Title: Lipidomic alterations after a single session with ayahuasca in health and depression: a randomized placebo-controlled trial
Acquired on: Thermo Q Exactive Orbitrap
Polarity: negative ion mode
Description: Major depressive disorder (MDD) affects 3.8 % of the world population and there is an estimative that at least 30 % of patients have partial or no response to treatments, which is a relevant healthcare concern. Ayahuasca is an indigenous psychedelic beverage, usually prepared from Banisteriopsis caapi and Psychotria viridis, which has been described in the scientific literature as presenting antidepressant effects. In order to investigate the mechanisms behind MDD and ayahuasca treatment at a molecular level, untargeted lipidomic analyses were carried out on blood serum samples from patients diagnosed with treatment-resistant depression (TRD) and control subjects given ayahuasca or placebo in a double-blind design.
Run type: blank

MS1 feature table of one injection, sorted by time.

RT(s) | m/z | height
623 | 287.9115 | 2.4e5
624 | 661.3473 | 3.9e5
624 | 318.0368 | 3.3e5
624 | 491.2457 | 3.2e5
624 | 572.8235 | 3.0e5
624 | 300.0809 | 2.8e5
624 | 200.9452 | 2.8e5
624 | 314.8735 | 2.7e5
624 | 306.0268 | 2.5e5
624 | 597.2173 | 2.3e5
625 | 375.2937 | 3.3e5
625 | 276.9588 | 2.3e5
625 | 276.9314 | 2.0e5
625 | 245.1029 | 1.9e5
625 | 828.2821 | 1.9e5
625 | 465.3353 | 3.2e5
625 | 174.9924 | 2.0e5
625 | 371.8684 | 1.9e5
626 | 228.0454 | 2.7e5
626 | 360.0167 | 2.5e5
626 | 468.8369 | 2.2e5
627 | 396.8766 | 3.4e5
627 | 695.6313 | 2.9e5
627 | 759.5657 | 2.9e5
627 | 744.2958 | 2.8e5
627 | 767.2861 | 2.7e5
627 | 507.4783 | 2.6e5
627 | 369.3011 | 2.5e5
627 | 675.3467 | 2.2e5
627 | 211.1339 | 2.2e5
627 | 201.0769 | 1.8e5
627 | 572.8767 | 3.8e5
627 | 711.3425 | 3.1e5
627 | 376.8919 | 2.5e5
627 | 457.9991 | 2.5e5
627 | 194.9887 | 2.1e5
628 | 765.3410 | 3.7e5
628 | 203.9827 | 2.7e5
628 | 401.2182 | 2.1e5
629 | 526.3313 | 3.5e5
629 | 269.0131 | 2.6e5
629 | 299.1498 | 2.6e5
629 | 227.1654 | 2.5e5
629 | 825.3077 | 2.4e5
629 | 562.2895 | 2.4e5
630 | 350.8502 | 3.8e5
630 | 869.6105 | 3.5e5
630 | 490.8192 | 3.1e5
630 | 459.3274 | 3.0e5
630 | 621.2076 | 3.0e5
630 | 301.0108 | 2.9e5
630 | 690.5605 | 2.6e5
630 | 345.1555 | 2.6e5
630 | 407.2824 | 2.5e5
630 | 268.9016 | 2.3e5
630 | 298.1563 | 2.3e5
630 | 537.6750 | 2.2e5
630 | 544.2316 | 2.1e5
630 | 192.1393 | 1.8e5
630 | 330.9471 | 3.1e5
630 | 639.2645 | 2.7e5
630 | 254.9067 | 2.7e5
630 | 235.9537 | 2.6e5
630 | 547.2608 | 2.6e5
630 | 287.0447 | 2.4e5
630 | 512.8381 | 2.4e5
630 | 252.9789 | 2.4e5
630 | 625.2882 | 2.1e5
631 | 396.9828 | 3.5e5
631 | 616.2712 | 3.5e5
631 | 592.9214 | 3.1e5
631 | 415.2337 | 2.8e5
631 | 819.3121 | 2.7e5
631 | 572.8229 | 2.6e5
631 | 389.1814 | 2.5e5
631 | 140.9722 | 2.4e5
631 | 925.6306 | 2.1e5
632 | 209.0044 | 3.9e5
632 | 724.2877 | 3.9e5
632 | 338.9137 | 3.5e5
632 | 661.5262 | 3.1e5
632 | 487.2900 | 3.0e5
632 | 617.2680 | 2.6e5
632 | 255.9606 | 2.4e5
632 | 727.2823 | 2.0e5
632 | 124.8492 | 1.7e5
633 | 510.9184 | 3.3e5
633 | 416.9417 | 3.2e5
633 | 382.3773 | 2.7e5
633 | 141.0615 | 2.5e5
633 | 241.1445 | 2.3e5
633 | 401.9992 | 2.2e5
633 | 619.3504 | 3.3e5
633 | 314.9805 | 3.3e5
633 | 733.5657 | 3.2e5
633 | 534.8208 | 2.7e5
633 | 168.9141 | 1.9e5
634 | 336.9521 | 3.7e5
634 | 445.2576 | 3.5e5
634 | 689.3098 | 2.7e5
634 | 512.8556 | 2.6e5
634 | 657.3160 | 2.5e5
635 | 284.0304 | 3.7e5
635 | 376.8914 | 3.2e5
635 | 693.3396 | 2.8e5
635 | 316.9245 | 2.7e5
635 | 202.9969 | 2.7e5
635 | 707.6557 | 2.6e5
635 | 257.1031 | 2.4e5
635 | 594.8587 | 2.2e5
635 | 556.8571 | 3.9e5
635 | 294.8885 | 3.8e5
635 | 196.9943 | 3.7e5
635 | 464.0158 | 3.3e5
635 | 300.9122 | 2.6e5
636 | 375.8944 | 3.9e5
636 | 621.4736 | 3.8e5
636 | 457.9991 | 3.5e5
636 | 328.9591 | 3.4e5
636 | 334.9385 | 3.2e5
636 | 375.2025 | 2.2e5
636 | 361.1873 | 2.2e5
636 | 235.9537 | 2.1e5
637 | 545.4577 | 3.8e5
637 | 228.2049 | 2.9e5
637 | 224.0234 | 2.7e5
637 | 469.3113 | 2.5e5
637 | 204.0001 | 2.3e5
637 | 643.5551 | 3.6e5
637 | 301.1659 | 3.0e5
637 | 415.1974 | 2.4e5
637 | 487.2902 | 2.3e5
638 | 156.9441 | 3.4e5
638 | 496.8904 | 3.3e5
639 | 572.8236 | 2.8e5
639 | 304.9642 | 2.6e5
639 | 561.3266 | 2.3e5
640 | 459.3274 | 3.7e5
640 | 670.5746 | 3.5e5
640 | 839.3256 | 3.4e5
640 | 563.2779 | 2.9e5
640 | 373.0104 | 2.9e5
640 | 174.9925 | 2.3e5
640 | 275.0262 | 2.3e5
640 | 456.9351 | 2.1e5
640 | 691.3675 | 1.8e5
640 | 750.3042 | 3.5e5
640 | 216.0043 | 2.9e5
640 | 101.0608 | 2.7e5
640 | 769.3670 | 2.7e5
640 | 300.2627 | 2.7e5
640 | 359.2077 | 2.2e5
641 | 290.8835 | 3.5e5
641 | 421.2037 | 2.6e5
641 | 378.9853 | 2.3e5
641 | 203.0297 | 2.3e5
641 | 198.9756 | 1.9e5
641 | 753.3406 | 1.7e5
642 | 472.9169 | 3.3e5
642 | 216.9179 | 2.4e5
642 | 418.9547 | 2.4e5
642 | 168.9141 | 2.2e5
642 | 500.9163 | 3.4e5
643 | 442.9799 | 3.1e5
643 | 415.8872 | 2.3e5
643 | 229.1080 | 1.8e5
644 | 507.4781 | 2.9e5
644 | 252.9788 | 2.6e5
644 | 715.3951 | 2.4e5
644 | 703.6610 | 2.4e5
644 | 275.9714 | 2.1e5
645 | 328.8849 | 3.6e5
645 | 334.9930 | 2.9e5
645 | 224.0234 | 2.2e5
645 | 689.3090 | 2.1e5
645 | 194.9887 | 2.0e5
645 | 875.3019 | 3.6e5
645 | 332.8840 | 3.4e5
645 | 125.0431 | 2.7e5
645 | 259.1190 | 2.4e5
646 | 621.0014 | 2.9e5
647 | 484.3126 | 3.6e5
647 | 285.0263 | 3.5e5
647 | 874.3039 | 3.3e5
647 | 405.2681 | 2.8e5
647 | 407.2829 | 2.7e5
647 | 372.8864 | 3.8e5
647 | 150.0018 | 2.9e5
647 | 456.9346 | 2.8e5
647 | 225.1132 | 2.4e5
647 | 183.1027 | 2.3e5
648 | 440.9496 | 2.8e5
648 | 361.2235 | 2.6e5
648 | 598.9382 | 2.5e5
648 | 405.2131 | 1.9e5
648 | 209.9339 | 1.6e5
649 | 389.0767 | 3.1e5
649 | 204.0000 | 2.0e5
649 | 434.9514 | 1.7e5
649 | 605.4630 | 3.5e5
